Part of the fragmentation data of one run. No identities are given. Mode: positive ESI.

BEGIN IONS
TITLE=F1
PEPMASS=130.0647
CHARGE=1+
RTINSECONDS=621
113.0456 212
112.0424 292
103.0349 101
102.1091 254
100.9981 71
100.0919 21
99.0426 93
98.1332 120
97.0725 29
86.9650 460
86.0600 99
84.0307 999
74.0625 583
END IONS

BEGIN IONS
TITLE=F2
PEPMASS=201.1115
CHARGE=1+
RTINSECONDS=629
183.0996 999
173.0993 81
171.1473 21
169.0817 76
165.1207 24
159.1802 49
155.1459 29
147.0873 68
129.0871 890
111.0834 283
END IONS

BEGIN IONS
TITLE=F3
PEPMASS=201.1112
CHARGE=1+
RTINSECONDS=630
184.0620 31
183.1216 999
174.0809 21
173.1030 74
169.1566 60
165.1515 26
159.1420 50
147.0762 62
145.1848 21
129.0532 838
111.0987 253
END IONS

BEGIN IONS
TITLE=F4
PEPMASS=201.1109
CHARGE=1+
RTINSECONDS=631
184.0875 23
183.0905 999
173.2141 94
171.0024 21
169.1808 58
165.1221 31
159.2098 36
157.1049 24
156.1378 22
155.0687 25
147.0779 66
145.1333 36
129.0399 876
111.0864 277
101.1292 41
END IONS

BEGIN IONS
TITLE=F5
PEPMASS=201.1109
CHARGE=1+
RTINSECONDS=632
186.2318 22
183.9703 27
183.1287 999
174.1994 25
173.0480 84
171.1345 27
169.1425 80
159.1669 46
157.0926 33
155.1091 36
147.0519 84
129.0784 744
111.0658 264
END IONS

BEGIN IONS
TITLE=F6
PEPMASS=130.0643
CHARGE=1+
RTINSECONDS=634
120.9177 122
114.0192 35
112.0957 682
103.1395 156
101.0529 175
99.1367 274
98.0959 525
86.9972 999
86.0189 317
85.0322 193
81.9880 37
70.0299 289
60.0414 130
END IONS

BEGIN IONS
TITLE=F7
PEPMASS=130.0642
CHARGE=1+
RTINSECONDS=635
116.1319 375
112.1209 999
98.0903 408
86.9548 749
86.0583 497
85.0763 299
END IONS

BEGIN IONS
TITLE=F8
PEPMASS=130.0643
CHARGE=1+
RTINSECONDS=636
113.0108 398
112.1341 339
110.0518 119
102.1017 156
88.0172 40
86.9528 341
84.1164 999
74.1063 166
70.0660 110
58.0843 28
END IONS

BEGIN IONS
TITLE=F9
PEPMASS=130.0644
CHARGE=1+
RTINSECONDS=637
117.0406 34
100.1185 77
87.0826 215
86.0973 26
85.0844 118
84.0847 999
END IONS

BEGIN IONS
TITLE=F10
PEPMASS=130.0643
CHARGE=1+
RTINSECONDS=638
112.1071 375
102.1401 999
101.1196 64
100.1096 380
99.0753 231
89.0548 30
88.0910 342
87.0475 836
86.0324 248
83.1143 257
70.0552 89
56.0280 108
END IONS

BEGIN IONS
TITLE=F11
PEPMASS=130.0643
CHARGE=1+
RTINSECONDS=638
113.1371 282
112.1532 287
110.0737 65
103.0610 127
101.9896 332
100.8755 28
99.1202 70
98.1298 73
95.0727 64
89.0364 21
88.0687 57
87.0379 508
85.9837 180
84.9995 138
84.0602 999
74.0854 200
60.0101 50
56.0187 34
END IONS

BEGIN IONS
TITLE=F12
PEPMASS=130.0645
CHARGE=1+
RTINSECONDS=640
116.0294 25
112.0924 207
103.1089 79
100.0235 76
99.0373 85
98.0573 112
91.0246 46
88.1132 124
87.0448 308
86.0302 155
84.9807 96
84.0794 999
74.0941 176
72.0880 24
71.1032 37
57.0809 27
END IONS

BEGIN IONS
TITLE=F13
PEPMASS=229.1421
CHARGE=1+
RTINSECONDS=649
214.0795 31
212.2396 43
211.1744 999
201.2213 60
199.1431 37
198.1806 31
197.0549 107
193.2402 102
187.1548 77
186.1518 42
185.1286 41
183.1845 28
169.1711 27
147.0929 422
129.1019 334
117.1328 28
101.1328 25
88.0881 185
END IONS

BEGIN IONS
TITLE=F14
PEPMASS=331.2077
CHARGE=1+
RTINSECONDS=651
316.2918 69
314.3384 221
313.2961 829
312.3590 195
299.2209 444
298.3018 73
295.3024 159
287.2650 238
286.1791 90
285.2166 267
284.2195 76
283.2982 74
273.2556 323
271.3046 302
255.2906 118
253.1278 156
231.2211 131
210.2101 999
END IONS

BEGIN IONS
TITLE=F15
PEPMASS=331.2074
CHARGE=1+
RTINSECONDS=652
316.2776 42
314.2369 234
313.2588 421
303.2622 51
299.2038 302
298.2326 74
295.2432 124
287.2188 80
286.2655 68
285.2409 153
283.2859 54
275.1988 41
273.2033 199
271.2369 181
255.1902 81
253.1550 96
231.1605 73
210.1703 999
END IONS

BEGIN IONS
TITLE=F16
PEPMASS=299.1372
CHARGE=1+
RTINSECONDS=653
284.1982 271
282.2139 162
281.2318 78
272.2198 81
271.2420 999
257.2135 135
256.2161 61
255.2239 112
254.2148 187
253.2105 46
240.1864 168
239.1859 142
238.2382 75
226.1646 89
225.1570 43
212.1728 52
211.1848 45
198.1327 51
END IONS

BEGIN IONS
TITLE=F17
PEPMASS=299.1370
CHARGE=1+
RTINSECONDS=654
284.1857 275
282.2098 153
281.2285 62
272.1771 99
271.2117 999
257.1854 135
256.2134 65
255.1917 127
254.1831 159
253.2041 45
240.1684 190
239.1794 155
238.1777 56
226.1604 109
225.1620 48
212.1552 64
211.1520 51
198.1098 60
END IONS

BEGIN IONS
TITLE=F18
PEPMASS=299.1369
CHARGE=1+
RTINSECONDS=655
284.1878 261
282.1785 161
281.1990 91
272.1903 140
271.1843 999
257.1985 171
256.1787 73
255.1924 168
254.1831 164
240.1715 204
239.1633 174
238.1625 63
227.1669 61
226.1482 113
225.1481 62
212.1413 60
211.1627 59
198.0914 47
END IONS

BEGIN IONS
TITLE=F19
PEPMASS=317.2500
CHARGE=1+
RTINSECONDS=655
299.1716 145
285.1671 20
271.0867 49
258.2115 907
257.2207 999
156.1256 100
155.1333 245
144.1206 26
END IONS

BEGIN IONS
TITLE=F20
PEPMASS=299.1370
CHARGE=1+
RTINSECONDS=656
284.1768 276
282.1909 134
281.2501 96
272.2188 132
271.2210 999
257.1667 169
256.1919 74
255.2042 183
254.1743 142
253.1917 53
240.1681 216
239.1613 177
238.1702 70
226.1475 119
225.1432 70
212.1419 74
211.1466 53
198.1201 65
END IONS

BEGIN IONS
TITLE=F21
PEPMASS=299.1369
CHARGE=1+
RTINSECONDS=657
284.1602 272
282.1654 163
281.1808 96
272.1895 105
271.1968 999
257.1472 195
256.1942 73
255.1959 192
254.1719 149
253.1745 64
240.1590 222
239.1457 185
238.1597 65
227.1011 49
226.1249 134
225.1378 77
212.1223 86
198.0758 73
END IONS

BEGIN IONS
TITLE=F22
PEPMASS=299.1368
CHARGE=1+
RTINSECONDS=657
284.2120 275
282.2241 135
281.2638 114
272.2313 104
271.2355 999
269.2267 61
257.2061 214
256.2020 92
255.2260 194
254.1965 119
253.2216 65
240.1995 232
239.1854 167
238.1932 72
227.2388 62
226.1606 139
225.1331 77
212.1452 79
END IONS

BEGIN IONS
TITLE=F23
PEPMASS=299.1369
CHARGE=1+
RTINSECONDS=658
284.1836 309
282.1782 148
281.2123 153
272.1947 140
271.2020 999
257.1808 226
256.2105 97
255.1819 209
254.1799 164
253.1913 67
240.1539 257
239.1653 219
238.1873 63
227.1628 73
226.1243 171
225.1173 88
212.1245 88
198.0913 67
END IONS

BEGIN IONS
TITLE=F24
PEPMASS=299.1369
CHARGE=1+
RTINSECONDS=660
284.2003 298
282.2178 160
281.2430 200
272.2033 135
271.2261 999
257.2094 228
256.1996 85
255.2445 230
254.2150 147
253.2124 87
240.1919 275
239.1855 224
238.1852 73
227.1858 95
226.1645 199
225.1560 95
212.1532 99
211.1438 69
END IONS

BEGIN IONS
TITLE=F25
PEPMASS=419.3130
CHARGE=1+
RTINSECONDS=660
402.2592 46
401.3921 241
392.3900 21
391.2639 64
387.2841 86
375.3714 48
374.2727 26
373.3997 37
363.3100 27
359.3119 24
320.1800 21
293.2493 414
275.1521 999
266.2981 86
167.0196 26
149.0559 183
127.1446 339
END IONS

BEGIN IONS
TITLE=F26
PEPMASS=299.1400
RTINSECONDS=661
284.1839 312
282.1984 214
281.2209 239
272.2381 158
271.2154 999
269.1949 70
257.2230 257
256.2720 91
255.2300 282
254.2002 146
253.2436 89
240.1919 314
239.1776 268
227.1409 71
226.1590 197
225.1397 119
212.1857 105
198.1167 74
END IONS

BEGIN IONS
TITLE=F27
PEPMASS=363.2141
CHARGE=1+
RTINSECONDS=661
345.2713 578
327.2441 999
315.2595 80
309.2585 608
299.2769 56
297.2568 225
291.2597 179
285.2537 55
281.2274 163
279.2246 73
269.2307 134
267.2293 249
263.2334 53
251.2049 75
249.2081 75
241.1970 93
223.1750 55
121.1021 109
END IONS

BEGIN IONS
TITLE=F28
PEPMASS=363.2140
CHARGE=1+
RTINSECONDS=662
345.2537 552
327.2529 999
315.2724 77
309.2357 631
299.2435 74
297.2482 223
291.2334 184
285.2503 58
281.2207 160
279.2382 85
269.2417 155
267.2244 294
263.2034 56
251.2035 81
249.2072 86
241.1949 80
223.1432 59
121.0702 109
END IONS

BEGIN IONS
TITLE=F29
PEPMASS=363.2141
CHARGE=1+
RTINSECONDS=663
345.2966 593
327.3024 999
315.2932 80
309.2828 644
299.3091 60
297.2903 236
291.2696 184
285.2770 56
281.2509 164
279.3008 83
269.2904 140
267.2551 297
251.2401 87
249.2381 83
241.2497 79
225.1832 53
223.1857 51
121.1142 122
END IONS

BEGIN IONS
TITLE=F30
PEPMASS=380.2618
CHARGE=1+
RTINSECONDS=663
362.2897 35
336.2728 32
297.1700 38
280.1917 813
279.2244 615
210.0774 999
209.1077 163
183.0489 39
181.0742 74
167.0028 602
153.0104 35
139.0143 143
120.9982 59
END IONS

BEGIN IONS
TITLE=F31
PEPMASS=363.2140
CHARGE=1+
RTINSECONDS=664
345.3244 540
327.3102 999
315.2841 78
309.2824 571
299.2900 60
297.2819 188
291.2542 160
285.2750 54
281.2480 161
279.1998 68
269.2637 148
267.2438 266
251.2127 75
249.2067 68
241.2213 75
225.1862 40
223.1718 55
121.1253 103
END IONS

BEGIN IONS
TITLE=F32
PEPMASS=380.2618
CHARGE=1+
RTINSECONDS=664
362.2874 23
336.3218 22
297.1836 25
280.2175 463
279.2245 303
210.0750 999
209.1127 179
183.0504 25
181.0583 83
167.0477 320
153.0477 45
139.0136 94
135.0336 24
121.0407 38
END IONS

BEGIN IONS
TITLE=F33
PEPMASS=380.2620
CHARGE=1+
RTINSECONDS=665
336.3206 22
280.2354 248
279.2279 177
210.0834 999
209.1258 204
181.0517 92
167.0454 207
153.0478 47
139.0167 77
135.0487 26
121.0673 27
END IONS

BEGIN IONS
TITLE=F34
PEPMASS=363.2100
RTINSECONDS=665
345.3339 595
327.3175 999
315.3138 73
309.3079 612
299.3367 59
297.3063 206
291.3178 175
281.3002 167
279.2830 82
269.3044 133
267.2704 280
263.2483 44
251.2384 92
249.2452 75
241.2368 79
225.2801 58
223.1747 54
121.1015 123
END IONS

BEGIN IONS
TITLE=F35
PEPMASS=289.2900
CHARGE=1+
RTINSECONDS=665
107.0859 99
106.1241 999
89.1053 26
88.1258 254
END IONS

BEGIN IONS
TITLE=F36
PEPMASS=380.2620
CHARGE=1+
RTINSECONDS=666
280.1675 163
279.1872 117
210.0387 999
209.0559 221
181.0042 104
167.0024 142
152.9980 49
138.9714 64
134.9691 23
121.0078 23
END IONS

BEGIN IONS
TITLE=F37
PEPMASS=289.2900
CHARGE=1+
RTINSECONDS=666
107.0728 57
106.0764 999
89.1216 20
88.1236 273
END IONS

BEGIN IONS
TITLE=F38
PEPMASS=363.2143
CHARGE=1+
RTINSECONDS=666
345.3115 544
327.2684 999
315.2292 62
309.2844 590
301.3701 73
300.3743 307
299.3044 68
297.2456 231
291.2798 171
281.2675 148
279.2503 70
269.2527 165
267.2465 263
251.2049 81
249.2099 88
241.1838 70
223.2391 54
121.1054 93
END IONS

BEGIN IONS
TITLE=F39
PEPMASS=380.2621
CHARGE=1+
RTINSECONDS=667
336.3409 23
280.2570 139
279.2116 88
210.0620 999
209.1222 229
181.0365 110
167.0517 129
153.0589 54
139.0380 61
135.0286 25
121.0283 23
END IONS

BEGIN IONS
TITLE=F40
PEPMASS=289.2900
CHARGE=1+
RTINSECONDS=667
107.1002 133
106.1106 999
89.0963 41
88.1135 272
END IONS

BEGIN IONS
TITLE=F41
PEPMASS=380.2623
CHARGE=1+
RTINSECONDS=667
336.2962 22
280.2087 92
279.1954 58
210.0432 999
209.0629 237
181.0264 107
167.0201 104
153.0245 50
138.9583 51
134.9879 25
120.9936 25
END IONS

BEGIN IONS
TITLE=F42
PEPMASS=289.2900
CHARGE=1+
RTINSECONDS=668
271.3928 148
270.3830 234
107.1296 147
106.1336 999
89.1597 40
88.1464 242
END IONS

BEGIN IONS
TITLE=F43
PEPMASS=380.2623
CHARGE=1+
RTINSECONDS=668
336.3147 25
280.2557 72
279.2762 49
210.0860 999
209.1221 235
181.0694 113
167.0654 93
153.0511 51
138.9959 53
135.0612 27
END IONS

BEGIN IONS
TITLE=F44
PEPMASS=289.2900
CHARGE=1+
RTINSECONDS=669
245.3109 68
107.1178 309
88.1224 999
END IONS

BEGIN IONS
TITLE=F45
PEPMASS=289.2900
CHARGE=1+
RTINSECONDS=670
107.1129 73
106.1431 999
102.1414 255
89.1124 33
END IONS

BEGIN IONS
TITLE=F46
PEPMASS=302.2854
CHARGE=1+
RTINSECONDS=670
285.2775 430
246.2941 181
228.2585 87
220.1862 44
219.1787 37
202.1415 346
201.1649 999
183.1681 221
176.1981 33
173.1552 124
158.1706 44
155.1455 55
150.1379 46
141.1580 38
132.1405 493
131.1701 75
104.1379 164
103.1215 40
END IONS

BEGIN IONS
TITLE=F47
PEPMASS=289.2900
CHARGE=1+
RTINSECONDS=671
258.9510 91
257.9461 183
257.1753 949
246.1973 374
243.2193 999
232.2394 564
224.9862 100
223.2067 197
217.0035 182
202.2182 659
201.2217 498
195.2487 136
189.2314 543
174.2152 289
169.1851 143
133.1716 138
118.1551 931
END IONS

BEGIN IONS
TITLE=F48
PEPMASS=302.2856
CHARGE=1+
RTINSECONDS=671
285.2661 454
246.2600 172
228.2484 83
220.2166 39
219.2048 29
207.1778 28
202.1724 370
201.1875 999
183.1676 203
173.1705 116
159.1563 29
158.1787 31
155.1756 46
150.1571 35
132.1234 394
131.1458 52
115.1151 34
104.1324 129
END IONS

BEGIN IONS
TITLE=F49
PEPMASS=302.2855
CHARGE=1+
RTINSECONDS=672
285.1777 377
246.2510 170
228.2329 79
220.2201 37
219.1524 35
202.1176 367
201.1679 999
183.1488 212
173.1523 121
159.1472 28
158.1130 32
150.1140 29
141.1107 35
132.1030 380
131.1396 46
115.1081 36
104.1139 111
103.1318 26
END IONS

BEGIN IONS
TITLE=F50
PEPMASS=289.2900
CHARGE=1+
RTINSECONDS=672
271.9854 591
261.2407 27
257.2355 40
245.9657 45
242.2636 76
201.2344 38
188.2084 26
177.1367 28
107.1402 999
90.0741 33
END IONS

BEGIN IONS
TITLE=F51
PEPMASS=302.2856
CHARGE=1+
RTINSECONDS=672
285.2605 227
246.2532 177
228.2577 89
220.2022 42
219.1512 30
202.1674 405
201.1847 999
183.1644 210
176.1397 34
173.1162 130
159.1680 29
158.1679 55
155.1348 49
141.0928 43
132.1143 471
131.1367 79
104.1310 154
103.1204 42
END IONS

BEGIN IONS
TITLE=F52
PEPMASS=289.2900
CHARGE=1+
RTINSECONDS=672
274.2862 32
272.2545 61
261.1347 36
259.2489 53
256.9876 44
254.0418 28
243.2985 98
228.0099 31
215.2128 109
202.8384 25
202.2068 433
184.2128 107
161.0515 28
151.1962 27
107.1479 999
END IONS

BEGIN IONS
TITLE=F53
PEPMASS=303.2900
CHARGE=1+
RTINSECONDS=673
246.2883 169
228.2387 92
220.1939 47
219.1645 35
203.1395 55
202.1512 537
201.1911 999
184.1664 57
183.1747 224
176.1606 84
173.1685 130
159.1662 47
158.1500 107
155.1728 53
150.1519 68
133.1182 68
132.1571 786
115.1447 38
END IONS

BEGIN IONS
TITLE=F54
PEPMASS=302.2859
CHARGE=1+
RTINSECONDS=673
285.2960 148
246.2974 172
228.2596 80
220.2121 43
219.2039 34
202.1925 451
201.1942 999
183.1852 226
176.1908 67
173.1809 123
155.1601 57
150.1639 57
141.1646 38
132.1232 659
131.1480 152
115.1277 35
104.1403 214
90.1223 37
END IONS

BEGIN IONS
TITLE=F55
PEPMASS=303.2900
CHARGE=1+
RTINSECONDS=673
247.2697 23
228.2476 82
220.2250 44
219.1918 32
203.1680 36
202.1888 488
201.1920 931
184.1981 52
183.2174 210
176.2125 110
173.2007 135
159.1856 45
158.2075 148
155.2018 51
150.1644 78
141.1817 37
133.1330 69
132.1600 999
END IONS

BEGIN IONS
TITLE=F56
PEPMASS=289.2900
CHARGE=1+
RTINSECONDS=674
215.2645 43
202.1645 62
201.2239 36
189.1945 44
188.2079 27
119.1377 48
107.1340 91
103.1049 49
88.1232 999
END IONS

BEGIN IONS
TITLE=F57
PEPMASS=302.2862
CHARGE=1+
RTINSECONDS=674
285.3180 105
246.3110 177
228.2461 94
219.1986 35
202.1850 463
201.1771 999
183.1857 215
176.1997 107
173.1801 145
158.1783 151
155.1732 44
150.1204 73
141.1458 32
132.1143 846
131.1418 232
115.1252 34
104.1351 308
90.1058 33
END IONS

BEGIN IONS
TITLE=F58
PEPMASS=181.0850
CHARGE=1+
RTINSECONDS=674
164.0705 41
163.0797 944
153.9850 20
153.0464 999
149.0707 29
145.1262 31
139.0419 470
137.1565 50
135.0878 205
127.1123 30
121.0751 89
113.1204 22
110.9761 49
109.0747 63
93.0803 93
79.0609 50
END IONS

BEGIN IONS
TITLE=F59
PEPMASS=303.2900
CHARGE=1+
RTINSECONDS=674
247.2856 23
246.2761 113
228.2638 68
220.2195 38
203.1377 48
202.1613 410
201.1884 730
184.1676 52
183.1773 155
176.2093 113
173.1850 89
159.1843 50
158.2035 163
155.1783 37
150.1389 77
141.1695 28
133.1204 97
132.1390 999
END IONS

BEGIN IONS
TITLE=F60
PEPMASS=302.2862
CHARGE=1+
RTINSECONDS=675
285.2528 82
246.2771 162
228.2117 92
219.1700 33
202.1485 419
201.1414 919
183.1303 219
176.1479 123
173.1311 119
170.2076 35
158.1517 160
150.1071 84
141.1152 48
132.0972 999
131.1376 250
115.1390 34
104.0915 334
103.1187 127
END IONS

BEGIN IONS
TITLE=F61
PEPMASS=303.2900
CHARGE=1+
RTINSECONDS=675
246.2709 113
228.2621 67
220.2148 31
203.1376 43
202.1649 389
201.1867 682
184.1660 45
183.1947 156
176.1920 119
173.1693 101
170.2161 39
159.1842 51
158.1639 165
155.1423 38
150.1419 83
133.1096 88
132.1329 999
104.1348 368
END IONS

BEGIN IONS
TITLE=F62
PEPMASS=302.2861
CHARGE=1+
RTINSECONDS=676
285.2407 48
246.2843 165
220.2361 54
219.1501 41
202.1550 474
201.1310 961
183.1319 223
176.1573 117
173.1280 113
158.1380 174
155.1082 43
150.1043 88
132.0938 999
131.0953 258
115.1100 38
104.0938 354
103.0957 140
90.0915 39
END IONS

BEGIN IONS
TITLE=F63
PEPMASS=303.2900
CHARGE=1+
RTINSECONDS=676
246.2917 98
228.2514 51
203.1544 61
202.1679 412
201.1756 557
184.1713 47
183.1710 121
176.1886 117
173.1642 69
159.1735 54
158.1624 160
150.1247 80
133.1184 133
132.1164 999
131.1571 266
105.1376 40
104.1443 354
90.1175 36
END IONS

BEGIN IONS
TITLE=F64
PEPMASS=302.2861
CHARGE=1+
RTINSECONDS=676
285.2908 39
246.2762 153
220.2103 46
202.1542 408
201.1667 914
183.1705 202
176.1654 130
173.1548 117
170.1060 31
159.1399 35
158.1359 167
155.1741 42
150.1264 94
141.1297 40
132.1268 999
131.1406 274
104.0808 375
90.0860 34
END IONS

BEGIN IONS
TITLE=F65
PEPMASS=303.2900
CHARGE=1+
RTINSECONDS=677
246.2918 97
228.2606 52
220.1933 30
203.1483 44
202.1562 352
201.1907 584
184.1749 44
183.1833 131
176.1866 122
173.1544 74
159.1734 41
158.2045 166
155.1379 28
150.1317 88
141.1282 28
133.1436 102
132.1534 999
105.1368 32
END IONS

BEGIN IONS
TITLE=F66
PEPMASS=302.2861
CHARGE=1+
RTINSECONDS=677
246.2956 156
228.2403 68
220.1709 38
202.1601 409
201.1626 814
183.1364 199
176.1381 119
173.1308 109
170.1776 49
158.1341 184
155.1238 50
150.1468 87
132.1018 999
131.1395 274
115.1570 29
104.0835 386
103.0920 145
90.0745 37
END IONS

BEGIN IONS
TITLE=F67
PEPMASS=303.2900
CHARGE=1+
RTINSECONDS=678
246.2803 88
228.2455 50
203.1354 50
202.1436 365
201.1542 532
183.1461 102
176.1500 117
173.1500 68
170.1925 31
159.1394 49
158.1666 164
150.1250 86
133.1038 122
132.1118 999
131.1583 275
105.1302 35
104.1316 358
103.1360 139
END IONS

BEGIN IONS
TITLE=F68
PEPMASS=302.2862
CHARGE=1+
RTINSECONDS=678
284.3252 66
258.2982 29
246.2711 117
228.2454 70
220.1734 42
202.1348 353
201.1738 693
183.1640 143
176.1395 125
173.1605 86
158.1579 177
155.1208 40
141.1528 27
132.0916 999
131.1410 232
122.0853 29
104.0888 327
103.1179 139
END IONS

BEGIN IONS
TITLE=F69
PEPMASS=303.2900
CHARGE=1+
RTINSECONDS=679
246.2889 84
228.2449 45
203.1502 59
202.1718 319
201.1841 432
184.1853 42
183.1644 92
176.1822 123
173.1387 52
159.1568 46
158.1827 151
150.1198 85
133.1175 128
132.1258 999
116.1515 25
105.1174 41
104.1356 354
90.1260 29
END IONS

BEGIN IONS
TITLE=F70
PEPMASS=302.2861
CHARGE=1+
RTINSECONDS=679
220.2517 43
219.2455 26
202.2152 374
201.1888 711
183.1868 146
176.1951 135
173.2165 108
159.1605 35
158.1772 164
141.1747 28
132.1534 999
131.1493 281
104.1222 356
90.0952 36
END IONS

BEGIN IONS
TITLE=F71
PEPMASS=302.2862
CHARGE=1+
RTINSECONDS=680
284.3323 105
246.2438 157
240.3018 61
228.2567 78
220.2477 48
214.2143 56
202.1346 384
201.1369 760
183.1454 182
176.1552 110
173.1417 107
170.2093 42
158.1628 169
150.0998 80
132.0928 999
131.1337 257
104.0921 329
103.0845 139
END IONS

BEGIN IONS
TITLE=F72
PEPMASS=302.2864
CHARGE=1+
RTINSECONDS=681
284.3168 127
258.2128 58
246.2525 182
240.2902 73
228.2166 80
219.1167 48
214.1765 81
202.1497 463
201.1426 999
183.1474 238
176.1435 130
173.1467 128
158.1322 165
150.0744 87
132.1124 983
131.1336 250
104.0634 335
103.0601 138
END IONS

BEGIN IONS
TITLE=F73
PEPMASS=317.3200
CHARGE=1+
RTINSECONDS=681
298.7369 999
272.4356 44
106.2181 198
102.2518 36
END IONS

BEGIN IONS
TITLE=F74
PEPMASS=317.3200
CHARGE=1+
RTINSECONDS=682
302.3491 75
301.1313 111
300.3674 165
289.3410 192
287.2702 91
285.1509 250
284.2875 102
275.2219 147
271.2612 999
267.2568 71
261.2043 278
257.2722 146
255.2656 326
245.1546 279
216.2369 157
201.1354 70
145.1239 95
107.0252 541
END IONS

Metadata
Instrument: LTQ Orbitrap Velos (Thermo Scientific)
This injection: run type: pooled QC
Data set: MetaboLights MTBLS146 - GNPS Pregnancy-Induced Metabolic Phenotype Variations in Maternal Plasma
